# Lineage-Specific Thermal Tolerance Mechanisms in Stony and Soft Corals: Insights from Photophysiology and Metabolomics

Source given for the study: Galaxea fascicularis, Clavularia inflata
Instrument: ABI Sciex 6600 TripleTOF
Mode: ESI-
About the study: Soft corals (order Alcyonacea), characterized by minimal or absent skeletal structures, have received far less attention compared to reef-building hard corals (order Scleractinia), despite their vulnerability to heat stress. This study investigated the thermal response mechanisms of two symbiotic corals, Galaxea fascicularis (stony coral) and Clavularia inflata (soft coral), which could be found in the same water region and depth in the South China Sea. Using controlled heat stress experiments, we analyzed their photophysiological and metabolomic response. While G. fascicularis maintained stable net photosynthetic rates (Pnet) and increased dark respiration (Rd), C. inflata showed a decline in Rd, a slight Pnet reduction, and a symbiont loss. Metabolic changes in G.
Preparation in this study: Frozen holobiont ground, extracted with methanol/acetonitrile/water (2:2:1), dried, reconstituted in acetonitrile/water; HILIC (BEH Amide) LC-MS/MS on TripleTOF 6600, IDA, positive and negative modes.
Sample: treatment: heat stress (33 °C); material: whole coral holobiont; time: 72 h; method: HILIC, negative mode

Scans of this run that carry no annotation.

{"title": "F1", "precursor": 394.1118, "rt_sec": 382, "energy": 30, "ms2": [[78.967, 4], [140.012, 16], [152.996, 11], [214.050, 100]]}

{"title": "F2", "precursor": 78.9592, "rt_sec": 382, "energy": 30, "ms2": [[78.963, 100]]}

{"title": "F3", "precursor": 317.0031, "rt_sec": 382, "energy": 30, "ms2": [[131.044, 62], [203.003, 31], [239.024, 100]]}

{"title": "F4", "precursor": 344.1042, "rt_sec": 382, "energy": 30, "ms2": [[164.034, 100]]}

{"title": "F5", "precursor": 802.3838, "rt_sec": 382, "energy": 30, "ms2": [[802.350, 60], [802.375, 100]]}

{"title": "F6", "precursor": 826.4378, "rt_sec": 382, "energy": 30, "ms2": [[826.401, 44], [826.447, 100]]}

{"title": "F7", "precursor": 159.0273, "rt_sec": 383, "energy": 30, "ms2": [[59.015, 100], [100.954, 16]]}

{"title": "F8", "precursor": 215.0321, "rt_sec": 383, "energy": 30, "ms2": [[136.004, 100]]}

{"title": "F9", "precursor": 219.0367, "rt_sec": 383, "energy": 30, "ms2": [[59.013, 77], [59.019, 94], [98.023, 66], [99.008, 100], [114.970, 96], [181.004, 60]]}

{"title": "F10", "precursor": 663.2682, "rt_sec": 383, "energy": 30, "ms2": [[369.140, 64], [619.301, 100]]}

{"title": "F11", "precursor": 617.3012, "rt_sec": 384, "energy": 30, "ms2": [[471.201, 1], [529.299, 1], [554.971, 1], [573.265, 1], [617.308, 100]]}

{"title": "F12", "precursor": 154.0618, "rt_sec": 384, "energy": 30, "ms2": [[93.046, 100]]}

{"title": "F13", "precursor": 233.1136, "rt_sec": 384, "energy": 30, "ms2": [[136.935, 17], [136.940, 17], [154.946, 100], [154.958, 29], [196.896, 20]]}

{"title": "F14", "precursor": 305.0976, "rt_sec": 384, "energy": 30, "ms2": [[113.040, 93], [131.051, 100], [161.043, 74], [186.040, 32]]}

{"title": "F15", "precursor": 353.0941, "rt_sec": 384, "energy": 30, "ms2": [[187.049, 100]]}

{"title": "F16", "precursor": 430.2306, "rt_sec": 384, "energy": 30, "ms2": [[129.072, 30], [229.162, 30], [356.233, 100], [386.204, 26], [386.216, 78]]}

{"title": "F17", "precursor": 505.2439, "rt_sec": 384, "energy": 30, "ms2": [[505.246, 100]]}

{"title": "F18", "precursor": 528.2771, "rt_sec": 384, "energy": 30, "ms2": [[528.274, 100], [528.314, 17], [528.330, 33]]}

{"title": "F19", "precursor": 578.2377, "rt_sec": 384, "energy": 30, "ms2": [[534.243, 100], [578.240, 42]]}

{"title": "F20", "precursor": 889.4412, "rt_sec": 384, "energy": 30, "ms2": [[845.311, 26], [871.440, 27], [889.442, 100]]}

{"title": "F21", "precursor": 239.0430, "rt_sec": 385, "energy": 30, "ms2": [[59.015, 100], [87.011, 3], [99.008, 4], [161.047, 4], [179.056, 4]]}

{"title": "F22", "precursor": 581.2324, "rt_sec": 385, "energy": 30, "ms2": [[142.051, 3], [157.061, 7], [345.030, 6], [581.230, 100]]}

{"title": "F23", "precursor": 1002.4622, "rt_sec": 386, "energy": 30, "ms2": [[131.051, 2], [145.070, 2], [882.108, 6], [1002.453, 100]]}

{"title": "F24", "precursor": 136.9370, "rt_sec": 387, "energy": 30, "ms2": [[59.969, 16], [66.001, 8], [76.968, 69], [76.974, 73], [78.959, 35], [118.944, 32], [136.935, 100]]}

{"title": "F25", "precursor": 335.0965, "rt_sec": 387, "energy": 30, "ms2": [[59.017, 11], [73.032, 34], [99.011, 100], [113.027, 29], [155.037, 25], [155.061, 26], [161.047, 26], [167.036, 18], [188.938, 69], [188.946, 19], [231.058, 42], [235.083, 21], [294.923, 69]]}

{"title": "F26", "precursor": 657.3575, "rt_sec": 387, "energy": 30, "ms2": [[200.047, 2], [315.166, 1], [315.204, 4], [491.346, 2], [493.242, 1], [538.779, 2], [627.347, 12], [657.356, 100]]}

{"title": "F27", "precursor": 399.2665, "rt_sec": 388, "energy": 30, "ms2": [[59.013, 14], [61.988, 16], [137.073, 22], [139.032, 8], [145.063, 9], [148.007, 17], [154.095, 16], [172.110, 19], [175.009, 13], [239.003, 15], [243.183, 100], [283.933, 8], [337.188, 17], [381.260, 74], [399.265, 17]]}

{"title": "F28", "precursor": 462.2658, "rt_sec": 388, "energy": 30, "ms2": [[59.013, 4], [61.989, 100]]}

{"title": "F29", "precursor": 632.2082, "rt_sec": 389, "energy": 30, "ms2": [[57.975, 8], [59.013, 59], [61.989, 100], [104.036, 22], [569.900, 26]]}

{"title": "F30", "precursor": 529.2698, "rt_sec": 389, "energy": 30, "ms2": [[173.103, 1], [180.099, 1], [224.093, 2], [241.109, 1], [257.165, 3], [286.173, 2], [355.159, 6], [373.171, 8], [397.200, 4], [397.219, 14], [397.238, 3], [414.232, 1], [495.230, 4], [511.261, 10], [512.250, 13], [529.273, 100]]}

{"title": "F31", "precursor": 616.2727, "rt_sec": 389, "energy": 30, "ms2": [[61.995, 1], [329.148, 1], [343.175, 1], [457.214, 5], [553.956, 1], [554.225, 1], [572.224, 2], [572.242, 1], [572.269, 1], [572.314, 1], [598.255, 4], [598.294, 1], [616.270, 100]]}

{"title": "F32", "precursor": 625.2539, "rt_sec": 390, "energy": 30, "ms2": [[581.230, 18], [581.273, 1], [623.276, 1], [625.258, 100]]}

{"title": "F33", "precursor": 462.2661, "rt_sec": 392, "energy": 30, "ms2": [[61.988, 100]]}

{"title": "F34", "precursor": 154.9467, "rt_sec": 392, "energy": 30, "ms2": [[59.014, 100], [136.937, 6]]}

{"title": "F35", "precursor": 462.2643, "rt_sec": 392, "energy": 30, "ms2": [[61.989, 100], [265.150, 9]]}

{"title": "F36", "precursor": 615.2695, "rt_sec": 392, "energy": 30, "ms2": [[128.035, 3], [520.245, 34], [615.273, 100]]}

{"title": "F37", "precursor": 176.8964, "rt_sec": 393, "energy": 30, "ms2": [[59.016, 100]]}

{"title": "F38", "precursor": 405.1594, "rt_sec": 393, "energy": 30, "ms2": [[61.988, 100], [96.015, 85], [184.069, 59], [285.132, 61]]}

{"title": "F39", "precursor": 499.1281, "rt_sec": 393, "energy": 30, "ms2": [[59.013, 3], [265.142, 4], [439.116, 4], [499.124, 100]]}

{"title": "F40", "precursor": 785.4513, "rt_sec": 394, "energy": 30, "ms2": [[753.334, 12], [785.452, 100]]}
